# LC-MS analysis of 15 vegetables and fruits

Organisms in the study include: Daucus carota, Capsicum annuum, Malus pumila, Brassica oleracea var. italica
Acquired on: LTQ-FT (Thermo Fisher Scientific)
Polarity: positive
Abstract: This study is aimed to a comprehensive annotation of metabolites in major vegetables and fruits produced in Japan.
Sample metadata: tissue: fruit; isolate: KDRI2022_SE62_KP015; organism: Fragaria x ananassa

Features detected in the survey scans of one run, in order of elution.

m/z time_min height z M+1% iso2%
885.453 97.62 4.8e3 - - -
614.740 97.66 3.0e4 - - -
964.826 97.66 1.8e4 - - -
654.599 97.66 6.4e3 - - -
658.516 97.66 5.6e3 - - -
524.304 97.66 5.3e3 - - -
398.239 97.66 4.2e3 - - -
839.157 97.71 1.1e4 - - -
414.232 97.71 5.5e3 - - -
536.166 97.75 7.2e3 - - -
653.521 97.81 1.6e4 - - -
565.569 97.81 5.9e3 - - -
641.566 97.85 1.5e4 - - -
556.443 97.85 1.3e4 - - -
675.751 97.90 3.1e4 - - -
820.504 97.90 2.3e4 1 42 -
959.674 97.90 1.4e4 - - -
573.415 97.90 1.1e4 - - -
1125.870 97.90 1.0e4 - - -
482.261 97.90 7.9e3 - - -
610.566 97.94 1.6e4 - - -
753.478 97.94 1.1e4 - - -
408.223 97.94 5.7e3 - - -
732.547 97.99 2.8e4 1 52 -
670.709 97.99 1.0e4 - - -
653.509 98.03 9.8e3 1 54 -
570.464 98.03 7.9e3 - - -
746.559 98.03 7.1e3 - - -
269.258 98.06 8.0e3 - - -
470.260 98.06 7.0e3 - - -
669.609 98.06 5.7e3 - - -
789.787 98.10 9.5e3 - - -
228.232 98.10 5.6e3 - - -
410.236 98.10 4.6e3 - - -
239.211 98.10 4.2e3 - - -
1122.367 98.14 8.1e3 - - -
542.315 98.14 6.4e3 - - -
776.473 98.23 1.6e4 - - -
484.396 98.23 7.9e3 - - -
510.297 98.23 4.8e3 - - -
438.273 98.23 3.8e3 - - -
489.227 98.28 3.4e4 - - -
506.255 98.28 3.0e4 1 39 -
520.271 98.28 2.6e4 - - -
962.241 98.28 1.7e4 - - -
573.295 98.28 1.5e4 - - -
534.289 98.28 1.3e4 - - -
732.454 98.28 1.2e4 - - -
527.184 98.28 1.0e4 - - -
657.575 98.28 6.9e3 - - -
338.341 98.28 4.2e3 - - -
688.521 98.32 3.1e4 1 43 -
709.453 98.32 1.3e4 - - -
645.594 98.32 1.1e4 - - -
749.419 98.32 8.8e3 - - -
540.295 98.32 6.5e3 - - -
519.144 98.32 5.8e3 - - -
512.416 98.32 5.6e3 - - -
512.281 98.38 5.4e3 - - -
846.068 98.45 9.3e3 - - -
385.331 98.52 2.4e4 - - -
967.427 98.52 1.4e4 - - -
562.953 98.52 9.9e3 - - -
271.187 98.52 7.0e3 - - -
483.228 98.57 2.3e4 - - -
482.324 98.57 1.2e4 - - -
494.290 98.57 6.4e3 - - -
482.266 98.57 5.3e3 - - -
538.307 98.57 5.2e3 - - -
645.502 98.62 1.0e4 - - -
1072.321 98.62 9.9e3 - - -
484.281 98.62 7.3e3 - - -
484.399 98.62 7.1e3 - - -
665.423 98.67 1.5e4 - - -
524.311 98.67 6.7e3 - - -
528.305 98.67 5.8e3 - - -
748.642 98.72 2.2e4 - - -
658.515 98.72 1.3e4 - - -
644.395 98.72 9.8e3 - - -
839.165 98.72 9.5e3 - - -
644.494 98.77 4.0e4 - - -
751.767 98.77 9.0e3 - - -
635.423 98.77 7.3e3 - - -
427.379 98.87 1.6e4 - - -
676.372 98.87 4.8e3 - - -
614.484 98.93 1.3e4 - - -
967.416 98.93 1.3e4 - - -
959.681 98.93 1.2e4 - - -
436.254 98.93 6.3e3 - - -
519.146 98.93 4.3e3 - - -
468.278 99.00 7.6e3 - - -
600.468 99.05 3.2e4 1 28 -
847.067 99.05 1.3e4 - - -
426.235 99.05 5.7e3 - - -
445.121 99.10 2.3e4 - - -
463.131 99.10 1.3e4 - - -
621.402 99.10 1.3e4 - - -
937.872 99.18 9.2e3 1 95 -
428.387 99.18 4.8e3 - - -
371.100 99.18 4.6e3 - - -
391.285 99.22 5.3e3 - - -
600.372 99.26 6.6e3 - - -
512.272 99.26 5.6e3 - - -
964.826 99.29 1.7e4 - - -
565.564 99.29 6.1e3 - - -
846.074 99.35 8.7e3 - - -
537.537 99.41 8.2e3 - - -
426.290 99.41 4.1e3 - - -
282.279 99.48 7.6e4 - - -
556.443 99.48 3.0e4 1 31 -
577.372 99.48 1.8e4 - - -
962.242 99.48 1.7e4 - - -
570.459 99.48 1.5e4 1 30 -
310.310 99.48 1.4e4 - - -
1120.602 99.48 1.2e4 - - -
494.296 99.48 7.3e3 - - -
547.363 99.52 5.7e3 - - -
635.417 99.52 5.6e3 - - -
454.265 99.52 4.8e3 - - -
654.582 99.56 1.7e4 - - -
611.610 99.56 7.5e3 - - -
350.267 99.56 6.1e3 - - -
528.303 99.60 8.0e3 - - -
642.571 99.60 7.8e3 - - -
635.410 99.60 6.6e3 - - -
717.531 99.72 7.7e3 - - -
748.641 99.76 2.0e4 - - -
495.390 99.76 1.2e4 - - -
482.262 99.76 6.1e3 - - -
414.233 99.76 5.0e3 - - -
512.416 99.82 2.7e4 1 27 -
533.347 99.82 1.4e4 - - -
355.285 99.88 2.3e4 - - -
649.559 99.94 2.4e4 1 57 -
962.824 99.94 1.1e4 - - -
537.531 99.94 8.7e3 - - -
1075.303 99.94 7.7e3 - - -
937.873 99.98 1.6e4 - - -
526.433 99.98 1.4e4 - - -
310.310 100.02 1.4e4 - - -
341.249 100.02 8.2e3 - - -
488.272 100.02 6.3e3 - - -
484.400 100.10 7.9e3 - - -
281.247 100.10 7.0e3 - - -
283.282 100.14 1.7e4 - - -
451.363 100.14 1.5e4 - - -
328.321 100.14 1.3e4 - - -
468.390 100.18 3.3e4 1 38 -
489.319 100.18 1.7e4 - - -
482.403 100.18 1.6e4 - - -
702.545 100.27 1.8e4 - - -
658.519 100.27 1.2e4 - - -
580.333 100.27 1.1e4 - - -
500.271 100.27 9.9e3 - - -
558.316 100.27 9.7e3 - - -
426.237 100.27 8.2e3 - - -
424.363 100.32 3.4e4 - - -
953.853 100.32 2.3e4 - - -
494.293 100.32 1.3e4 - - -
845.070 100.38 1.5e4 - - -
391.285 100.38 8.7e3 - - -
726.481 100.43 3.6e4 - - -
677.021 100.48 8.4e4 - - -
614.739 100.48 7.6e4 - - -
750.203 100.48 6.8e4 - - -
612.646 100.48 5.9e4 - - -
310.191 100.48 5.6e4 - - -
843.095 100.48 5.5e4 - - -
610.567 100.48 4.2e4 - - -
846.074 100.48 2.7e4 - - -
1120.616 100.48 2.5e4 - - -
562.951 100.48 2.3e4 - - -
749.427 100.48 1.9e4 - - -
565.562 100.48 1.5e4 - - -
747.090 100.53 5.6e4 - - -
671.963 100.53 5.2e4 - - -
964.825 100.53 3.9e4 - - -
674.483 100.53 3.5e4 - - -
959.671 100.53 3.1e4 - - -
249.206 100.53 2.6e4 - - -
847.064 100.53 2.4e4 - - -
751.770 100.57 1.9e4 - - -
528.301 100.57 1.4e4 - - -
614.484 100.66 4.9e4 - - -
635.412 100.66 1.8e4 - - -
494.303 100.66 1.1e4 - - -
954.861 100.71 1.3e4 - - -
924.274 100.71 1.2e4 - - -
1072.311 100.75 4.4e4 - - -
1076.297 100.80 2.1e4 - - -
391.284 100.80 1.3e4 - - -
925.268 100.80 1.2e4 - - -
283.263 100.80 9.9e3 - - -
952.851 100.86 3.2e4 - - -
653.502 100.86 7.5e3 - - -
570.458 100.91 5.2e4 1 32 -
1073.311 100.91 4.0e4 - - -
959.685 100.91 1.8e4 - - -
924.283 100.91 1.3e4 - - -
558.316 100.91 1.2e4 - - -
